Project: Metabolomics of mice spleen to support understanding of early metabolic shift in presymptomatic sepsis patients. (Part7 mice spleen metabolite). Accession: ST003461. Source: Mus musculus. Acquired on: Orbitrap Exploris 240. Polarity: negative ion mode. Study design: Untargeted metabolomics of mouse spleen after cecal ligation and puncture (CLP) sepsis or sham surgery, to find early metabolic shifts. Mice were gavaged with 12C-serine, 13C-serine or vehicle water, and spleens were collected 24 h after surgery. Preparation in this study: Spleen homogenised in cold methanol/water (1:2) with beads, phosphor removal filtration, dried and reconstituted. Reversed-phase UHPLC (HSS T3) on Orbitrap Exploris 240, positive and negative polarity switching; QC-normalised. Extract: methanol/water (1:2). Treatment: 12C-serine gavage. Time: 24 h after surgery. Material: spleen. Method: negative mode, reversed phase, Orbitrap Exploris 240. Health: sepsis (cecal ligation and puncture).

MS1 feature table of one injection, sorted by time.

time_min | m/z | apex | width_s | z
5.94 | 223.902 | 6.0e4 | 11 | -
5.94 | 129.867 | 5.9e4 | 10 | -
5.94 | 228.846 | 5.4e4 | 5 | -
5.94 | 141.868 | 5.1e4 | 29 | -
5.94 | 224.895 | 4.9e4 | 7 | -
5.94 | 293.885 | 4.2e4 | 11 | -
5.94 | 187.873 | 4.0e4 | 6 | -
5.94 | 279.905 | 3.8e4 | 5 | -
5.95 | 354.021 | 2.6e5 | 3 | 1
5.95 | 284.125 | 1.7e5 | 3 | -
5.95 | 311.107 | 1.3e5 | 4 | -
5.95 | 276.102 | 1.3e5 | 3 | -
5.95 | 234.924 | 5.2e4 | 11 | -
5.95 | 331.081 | 4.3e4 | 3 | -
5.96 | 286.177 | 2.3e5 | 3 | 1
5.96 | 329.081 | 8.5e4 | 3 | -
5.96 | 319.052 | 6.3e4 | 3 | -
5.96 | 212.882 | 3.7e4 | 25 | -
5.96 | 328.073 | 3.6e4 | 3 | -
5.97 | 835.432 | 2.7e5 | 3 | 1
5.97 | 538.165 | 1.1e5 | 3 | -
5.97 | 465.787 | 5.9e4 | 28 | -
5.97 | 400.170 | 4.8e4 | 3 | -
5.98 | 332.146 | 2.1e5 | 3 | -
5.98 | 241.119 | 1.6e5 | 3 | -
5.98 | 373.123 | 1.4e5 | 3 | -
5.98 | 358.047 | 1.3e5 | 3 | -
5.98 | 380.194 | 1.0e5 | 3 | -
5.98 | 348.018 | 1.0e5 | 3 | -
5.98 | 313.049 | 1.0e5 | 3 | -
5.98 | 281.112 | 9.3e4 | 3 | -
5.98 | 323.125 | 6.9e4 | 3 | -
5.99 | 641.346 | 2.5e5 | 3 | 2
5.99 | 330.204 | 1.9e5 | 3 | 1
5.99 | 444.197 | 4.1e4 | 3 | -
6.00 | 721.307 | 1.0e5 | 3 | -
6.00 | 643.379 | 8.5e4 | 3 | -
6.00 | 376.058 | 5.4e4 | 3 | -
6.00 | 366.029 | 4.0e4 | 3 | -
6.01 | 299.034 | 6.2e4 | 3 | -
6.01 | 413.026 | 5.2e4 | 3 | -
6.03 | 130.087 | 2.0e5 | 3 | -
6.03 | 359.107 | 1.7e5 | 3 | -
6.03 | 875.428 | 1.4e5 | 3 | 1
6.03 | 344.031 | 1.4e5 | 3 | -
6.03 | 332.125 | 1.4e5 | 3 | -
6.03 | 300.193 | 1.1e5 | 3 | -
6.03 | 267.096 | 1.0e5 | 3 | -
6.03 | 345.039 | 9.7e4 | 3 | -
6.03 | 414.186 | 5.1e4 | 3 | -
6.03 | 651.782 | 5.1e4 | 3 | -
6.03 | 210.077 | 4.6e4 | 3 | -
6.04 | 343.199 | 1.5e5 | 3 | -
6.04 | 457.192 | 7.1e4 | 3 | -
6.04 | 291.102 | 6.0e4 | 2 | -
6.04 | 582.191 | 5.4e4 | 3 | -
6.05 | 308.125 | 2.5e5 | 3 | -
6.05 | 464.265 | 1.2e5 | 3 | -
6.05 | 542.281 | 9.4e4 | 3 | -
6.05 | 474.294 | 8.8e4 | 3 | -
6.05 | 648.354 | 8.7e4 | 3 | 2
6.05 | 240.136 | 8.5e4 | 3 | -
6.05 | 491.284 | 7.3e4 | 3 | -
6.05 | 428.288 | 6.6e4 | 3 | -
6.05 | 308.138 | 4.6e4 | 3 | -
6.06 | 347.089 | 2.4e5 | 3 | -
6.06 | 199.109 | 2.2e5 | 3 | -
6.06 | 357.961 | 1.6e5 | 3 | -
6.06 | 359.958 | 1.2e5 | 3 | -
6.06 | 323.982 | 1.2e5 | 3 | -
6.06 | 287.016 | 9.7e4 | 3 | -
6.06 | 322.993 | 9.1e4 | 3 | -
6.06 | 594.760 | 9.1e4 | 3 | 2
6.06 | 367.990 | 6.3e4 | 3 | -
6.07 | 339.992 | 2.7e5 | 3 | -
6.07 | 365.097 | 2.1e5 | 3 | 1
6.07 | 351.028 | 1.4e5 | 3 | -
6.07 | 375.969 | 1.3e5 | 3 | -
6.07 | 340.999 | 9.9e4 | 3 | -
6.07 | 319.090 | 9.7e4 | 2 | -
6.07 | 680.879 | 9.5e4 | 3 | -
6.07 | 341.989 | 7.3e4 | 3 | -
6.07 | 581.321 | 7.0e4 | 2 | -
6.07 | 377.966 | 6.9e4 | 3 | -
6.07 | 947.521 | 5.9e4 | 3 | 2
6.07 | 385.997 | 4.9e4 | 3 | -
6.07 | 419.016 | 4.8e4 | 3 | -
6.07 | 353.029 | 4.4e4 | 3 | -
6.08 | 692.362 | 9.9e4 | 3 | 2
6.08 | 344.183 | 4.1e4 | 3 | -
6.09 | 423.037 | 1.5e5 | 3 | -
6.09 | 413.009 | 8.7e4 | 3 | -
6.09 | 378.039 | 7.7e4 | 3 | -
6.09 | 171.012 | 7.3e4 | 8 | -
6.09 | 392.108 | 7.1e4 | 3 | -
6.09 | 741.358 | 5.4e4 | 3 | 1
6.10 | 376.188 | 1.6e5 | 6 | -
6.10 | 582.290 | 1.2e5 | 3 | -
6.11 | 455.069 | 1.9e5 | 3 | 1
6.11 | 465.097 | 1.9e5 | 3 | -
